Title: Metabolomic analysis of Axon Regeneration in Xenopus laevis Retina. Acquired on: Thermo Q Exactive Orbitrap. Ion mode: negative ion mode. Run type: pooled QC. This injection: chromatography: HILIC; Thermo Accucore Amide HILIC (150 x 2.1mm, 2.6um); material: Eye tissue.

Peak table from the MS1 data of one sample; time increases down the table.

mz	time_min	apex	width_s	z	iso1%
789.5010	5.41	8.3e2	11	-	-
87.7193	5.41	7.9e2	29	-	-
328.8385	5.41	7.4e2	12	-	-
142.9742	5.41	7.2e2	16	-	-
81.9769	5.41	6.5e2	13	-	-
87.7163	5.41	5.9e2	31	-	-
146.9377	5.43	2.8e3	11	-	-
129.9619	5.43	1.6e3	28	-	-
342.8776	5.43	1.1e3	35	-	-
332.8488	5.43	1.1e3	19	-	-
246.8739	5.43	9.5e2	23	-	-
135.9700	5.43	3.5e2	13	-	-
87.7200	5.46	8.2e2	9	-	-
197.9394	5.48	9.6e2	22	-	-
236.8450	5.48	5.8e2	20	-	-
87.7134	5.54	4.1e2	17	-	-
70.6098	5.54	2.5e2	19	-	-
102.9556	5.56	1.4e4	8	-	-
82.9706	5.56	1.4e4	6	-	-
92.0058	5.56	6.0e3	6	-	-
158.9902	5.56	4.9e3	16	-	-
89.0231	5.56	2.8e3	23	-	-
286.0811	5.56	2.3e3	9	-	-
294.9823	5.56	6.3e2	14	-	-
160.8412	5.59	1.3e4	6	-	-
264.9346	5.59	1.0e4	16	-	-
190.9279	5.59	9.8e3	6	-	-
170.9435	5.59	8.9e3	14	-	-
221.0526	5.59	6.3e3	8	-	-
332.9221	5.59	5.7e3	14	-	-
254.9057	5.59	4.4e3	14	-	-
104.9527	5.59	4.3e3	9	-	-
189.9309	5.59	3.1e3	6	-	-
172.9406	5.59	2.7e3	6	-	-
129.9747	5.59	2.6e3	11	-	-
400.9096	5.59	2.0e3	16	-	-
248.8870	5.59	1.9e3	16	-	-
244.8768	5.59	1.5e3	19	-	-
242.9433	5.59	1.0e3	13	-	-
265.9276	5.59	7.6e2	19	-	-
